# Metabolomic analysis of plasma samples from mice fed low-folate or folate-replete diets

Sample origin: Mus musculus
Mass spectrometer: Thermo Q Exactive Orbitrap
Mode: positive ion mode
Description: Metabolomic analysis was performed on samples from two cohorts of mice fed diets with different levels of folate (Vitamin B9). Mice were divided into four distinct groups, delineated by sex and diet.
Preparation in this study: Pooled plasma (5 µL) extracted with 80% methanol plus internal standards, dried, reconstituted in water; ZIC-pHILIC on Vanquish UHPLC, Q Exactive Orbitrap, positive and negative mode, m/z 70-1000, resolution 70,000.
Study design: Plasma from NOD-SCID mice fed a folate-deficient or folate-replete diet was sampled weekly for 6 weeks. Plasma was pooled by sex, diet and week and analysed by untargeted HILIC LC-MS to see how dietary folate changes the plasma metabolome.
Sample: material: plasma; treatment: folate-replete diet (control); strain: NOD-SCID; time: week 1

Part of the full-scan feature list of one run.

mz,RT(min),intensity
212.085,13.98,8.6e4
910.394,14.00,5.0e5
853.620,14.00,3.5e5
918.327,14.00,3.1e5
981.132,14.00,1.7e5
144.927,14.00,1.1e5
803.112,14.00,1.1e5
168.138,14.00,8.6e4
803.348,14.02,3.0e5
140.143,14.02,9.4e4
910.260,14.04,4.8e5
915.659,14.04,2.4e5
803.466,14.04,2.1e5
238.115,14.04,1.6e5
795.093,14.04,1.3e5
175.136,14.04,1.2e5
70.065,14.06,5.1e5
803.289,14.06,4.0e5
175.105,14.06,2.0e5
365.207,14.06,2.0e5
915.794,14.06,1.6e5
241.065,14.06,1.0e5
365.188,14.06,9.1e4
114.091,14.08,1.2e6
175.060,14.08,3.3e5
213.075,14.08,2.5e5
860.804,14.08,2.1e5
180.074,14.08,1.7e5
674.231,14.08,1.0e5
208.154,14.08,9.9e4
317.060,14.08,9.7e4
872.498,14.08,9.2e4
853.494,14.10,4.7e5
910.196,14.10,3.1e5
983.855,14.10,1.2e5
131.129,14.10,9.6e4
219.083,14.12,1.0e6
179.090,14.12,4.0e5
910.327,14.12,3.7e5
910.462,14.12,2.9e5
184.130,14.12,2.6e5
853.431,14.12,2.6e5
359.238,14.12,1.9e5
860.931,14.12,1.4e5
408.188,14.12,1.1e5
403.202,14.12,1.1e5
133.086,14.12,9.6e4
73.063,14.12,7.7e4
386.206,14.14,1.2e6
371.212,14.14,1.1e6
116.071,14.14,7.8e5
70.065,14.14,5.9e5
393.194,14.14,3.0e5
157.108,14.14,2.9e5
381.220,14.14,2.7e5
758.718,14.14,1.7e5
910.059,14.14,1.6e5
415.176,14.14,1.3e5
253.096,14.14,1.2e5
434.334,14.14,1.1e5
175.127,14.16,8.5e5
175.125,14.16,6.5e5
349.230,14.16,4.7e5
853.557,14.16,4.6e5
175.056,14.16,4.4e5
975.494,14.16,2.5e5
219.109,14.16,1.9e5
931.295,14.16,1.6e5
396.214,14.16,1.5e5
254.092,14.16,1.0e5
74.023,14.16,9.4e4
207.109,14.18,3.2e5
175.132,14.18,2.4e5
235.057,14.18,2.2e5
187.131,14.18,8.8e4
175.113,14.20,8.6e5
184.124,14.20,7.7e5
229.091,14.20,1.4e5
185.120,14.20,1.2e5
167.104,14.22,2.4e5
138.105,14.22,2.0e5
185.119,14.22,1.4e5
114.103,14.22,9.0e4
975.131,14.24,1.6e5
931.094,14.24,1.5e5
135.096,14.26,1.6e5
237.081,14.26,9.5e4
135.107,14.28,1.5e5
845.047,14.28,1.3e5
931.495,14.32,1.1e5
910.331,14.34,1.8e5
845.447,14.36,9.4e4
731.385,14.40,7.9e4
845.249,14.42,1.7e5
704.542,14.42,9.5e4
877.660,14.46,1.4e5
877.460,14.46,1.2e5
878.061,14.46,9.2e4
175.113,14.48,2.0e5
731.553,14.48,1.2e5
769.103,14.50,1.6e5
768.936,14.50,1.1e5
922.724,14.52,1.3e5
659.519,14.52,1.2e5
922.522,14.52,7.7e4
659.806,14.54,1.1e5
975.276,14.54,7.8e4
212.105,14.54,7.7e4
137.106,14.56,1.3e5
189.135,14.58,8.9e5
868.888,14.58,1.3e5
804.046,14.58,8.2e4
175.181,14.58,7.8e4
714.738,14.60,9.2e4
803.447,14.62,1.5e5
853.494,14.62,1.4e5
853.622,14.62,1.2e5
659.233,14.62,1.1e5
80.049,14.62,1.0e5
809.585,14.62,8.9e4
135.097,14.64,1.6e5
724.075,14.64,1.2e5
868.689,14.64,1.0e5
620.923,14.64,9.8e4
844.847,14.64,8.2e4
803.648,14.68,1.5e5
220.925,14.70,9.8e4
787.664,14.70,9.1e4
659.520,14.72,1.1e5
803.848,14.74,9.9e4
135.096,14.80,1.2e5
199.169,14.80,8.3e4
755.739,14.84,1.7e5
164.067,14.84,8.1e4
212.084,14.88,1.3e5
135.096,14.90,1.3e5
142.948,14.93,1.2e5
673.229,14.97,3.7e5
953.460,14.97,9.8e4
115.075,14.97,9.6e4
839.641,14.99,1.0e5
803.648,15.01,8.8e4
957.630,15.05,1.3e5
809.583,15.05,9.2e4
839.442,15.07,1.2e5
212.104,15.09,1.1e5
138.055,15.11,2.7e5
215.016,15.17,7.7e4
785.586,15.23,8.9e4
290.087,15.31,1.6e5
163.075,15.35,7.6e4
769.104,15.37,1.0e5
813.618,15.39,8.9e4
135.097,15.43,1.3e5
396.915,15.49,1.7e5
331.002,15.51,7.7e4
212.085,15.53,2.1e5
135.096,15.53,1.7e5
212.105,15.53,1.7e5
391.960,15.53,1.3e5
144.066,15.53,1.2e5
150.121,15.53,8.4e4
318.938,15.53,8.3e4
218.936,15.55,7.7e4
97.991,15.57,1.2e5
322.910,15.57,8.3e4
781.761,15.65,9.0e4
123.040,15.67,2.6e5
212.106,15.73,2.2e5
352.921,15.73,8.6e4
142.086,15.73,7.7e4
156.077,15.75,4.5e5
239.139,15.75,4.1e5
230.140,15.75,2.7e5
82.014,15.75,9.4e4
175.090,15.75,8.3e4
199.169,15.75,8.2e4
144.982,15.77,1.2e6
262.888,15.77,5.2e5
284.870,15.77,2.9e5
172.116,15.77,1.3e5
133.097,15.77,1.0e5
215.016,15.77,7.8e4
257.933,15.79,7.3e5
156.138,15.79,1.1e5
165.088,15.81,1.4e5
306.852,15.83,9.3e4
342.854,15.85,8.0e4
337.899,15.87,2.4e5
226.180,15.87,7.8e4
104.071,15.93,4.1e5
212.085,15.93,2.4e5
135.097,15.93,1.6e5
110.071,15.93,8.7e4
136.076,15.93,8.3e4
113.071,15.95,9.1e4
161.096,15.95,7.7e4
212.106,16.06,2.2e5
172.153,16.08,8.1e4
125.071,16.10,6.0e5
133.086,16.10,8.7e4
327.008,16.12,2.3e5
212.104,16.12,2.0e5
808.581,16.16,8.4e4
135.143,16.18,9.9e4
142.086,16.18,7.9e4
313.176,16.20,1.3e5
135.096,16.22,1.5e5
130.159,16.22,9.1e4
257.149,16.24,1.2e5
84.044,16.24,9.8e4
194.118,16.26,2.4e5
274.932,16.28,1.8e5
261.121,16.28,1.4e5
806.567,16.28,1.0e5
382.876,16.30,1.5e5
135.107,16.30,1.4e5
107.070,16.30,1.2e5
744.535,16.30,1.1e5
115.075,16.30,8.4e4
91.075,16.30,8.2e4
130.050,16.30,8.1e4
212.109,16.32,1.1e5
277.199,16.32,8.0e4
352.909,16.32,8.0e4
212.014,16.34,1.1e5
171.138,16.34,1.1e5
304.899,16.38,1.4e5
744.584,16.38,1.1e5
384.221,16.40,7.7e4
86.060,16.42,1.6e5
135.107,16.42,1.5e5
318.938,16.42,9.1e4
172.153,16.42,9.0e4
212.175,16.46,9.5e4
290.269,16.48,1.5e5
193.134,16.48,1.2e5
133.086,16.48,7.8e4
276.196,16.50,3.4e5
212.106,16.50,2.4e5
212.087,16.52,2.8e5
199.169,16.52,9.5e4
226.180,16.54,7.8e4
142.086,16.54,7.7e4
121.966,16.56,1.4e5
311.945,16.56,1.2e5
166.098,16.58,1.7e5
318.938,16.58,1.0e5
205.086,16.62,1.2e5
149.060,16.64,1.0e5
136.076,16.64,9.8e4
233.968,16.64,9.4e4
172.153,16.64,8.3e4
213.094,16.70,2.0e5
186.124,16.70,1.2e5
375.937,16.72,1.2e5
103.955,16.72,9.7e4
351.937,16.74,1.3e5
154.044,16.74,1.1e5
133.086,16.74,8.9e4
218.936,16.76,7.8e4
144.982,16.80,1.2e6
126.055,16.80,8.5e4
173.137,16.80,7.9e4
278.903,16.82,1.2e5
212.081,16.82,9.5e4
80.049,16.82,9.1e4
251.000,16.82,7.9e4
241.155,16.84,1.3e5
126.103,16.90,1.6e5
198.001,16.90,1.1e5
452.880,16.92,1.2e5
235.913,16.92,9.7e4
274.944,16.94,1.2e5
400.887,16.94,1.1e5
125.107,16.94,8.6e4
212.106,16.96,2.3e5
233.915,16.98,9.6e4
322.910,16.98,9.2e4
74.096,16.98,8.8e4
84.081,16.98,8.5e4
158.154,17.00,2.0e5
193.095,17.02,2.2e5
212.103,17.02,1.9e5
135.106,17.02,1.3e5
352.909,17.04,8.5e4
173.117,17.08,9.2e4
194.085,17.10,3.0e5
139.050,17.10,1.0e5
212.015,17.10,9.1e4
352.921,17.12,1.0e5
220.925,17.14,8.0e4
212.087,17.18,2.4e5
212.175,17.18,9.4e4
776.676,17.24,9.5e4
168.069,17.28,2.9e5
445.165,17.28,1.9e5
143.040,17.28,1.8e5
300.885,17.28,8.0e4
118.086,17.31,1.0e6
214.099,17.31,3.4e5
215.094,17.31,1.5e5
142.086,17.31,8.6e4
172.133,17.33,6.7e5
109.101,17.33,1.7e5
244.933,17.33,8.6e4
212.081,17.33,8.2e4
162.929,17.35,9.3e4
422.867,17.35,8.3e4
151.097,17.35,7.8e4
168.138,17.37,1.7e5
252.049,17.37,1.6e5
212.109,17.37,1.1e5
172.153,17.37,9.5e4
297.960,17.39,8.5e4
378.901,17.45,8.1e4
674.231,17.47,9.0e4
152.047,17.49,2.4e5
135.107,17.49,1.7e5
251.054,17.49,1.4e5
212.080,17.49,1.1e5
249.185,17.49,8.8e4
95.060,17.51,7.6e5
438.841,17.51,1.1e5
219.195,17.51,7.7e4
235.080,17.53,4.6e5
405.199,17.53,3.2e5
374.903,17.53,2.4e5
202.922,17.53,1.8e5
135.096,17.53,1.5e5
217.107,17.53,9.3e4
119.090,17.53,7.8e4
236.073,17.55,3.3e5
164.930,17.55,1.6e5
296.926,17.55,1.3e5
202.934,17.55,1.1e5
268.893,17.55,1.1e5
186.944,17.57,2.0e5
226.937,17.57,1.1e5
186.912,17.57,8.7e4
266.915,17.57,8.4e4
292.908,17.59,1.4e5
308.885,17.59,8.5e4
226.905,17.61,9.7e4
406.202,17.61,8.2e4
144.982,17.63,1.2e6
146.980,17.65,5.6e5
135.096,17.65,1.4e5
194.115,17.69,3.0e5
771.780,17.71,2.0e5
250.178,17.71,1.2e5
166.975,17.77,1.1e6
84.963,17.77,1.4e5
362.023,17.77,1.3e5
189.149,17.78,1.6e5
317.997,17.78,1.4e5
165.114,17.78,1.4e5
150.121,17.78,1.2e5
219.174,17.78,1.2e5
128.963,17.80,4.9e5
946.789,17.80,2.2e5
252.025,17.82,6.2e5
968.774,17.82,5.6e5
248.931,17.82,4.1e5
917.764,17.82,3.5e5
137.106,17.82,1.5e5
203.223,17.82,1.4e5
784.735,17.84,7.7e5
382.879,17.84,6.1e5
791.792,17.84,6.0e5
274.925,17.84,5.1e5
674.836,17.84,3.3e5
235.128,17.84,3.3e5
877.747,17.84,2.5e5
193.081,17.84,2.2e5
477.846,17.86,8.8e5
234.930,17.86,7.2e5
464.857,17.86,6.9e5
274.898,17.86,5.3e5
667.792,17.86,5.2e5
769.810,17.86,4.7e5
970.747,17.86,4.5e5
526.831,17.86,4.3e5
559.856,17.86,4.3e5
864.782,17.86,4.2e5
844.729,17.86,4.2e5
447.347,17.86,4.0e5
848.718,17.86,4.0e5
888.738,17.86,3.9e5
340.903,17.86,3.7e5
795.736,17.86,2.9e5
689.773,17.86,2.7e5
553.312,17.86,2.5e5
102.974,17.86,1.8e5
199.180,17.86,1.7e5
659.275,17.86,1.6e5
70.754,17.86,1.4e5
561.828,17.88,1.1e6
612.837,17.88,9.9e5
526.883,17.88,9.6e5
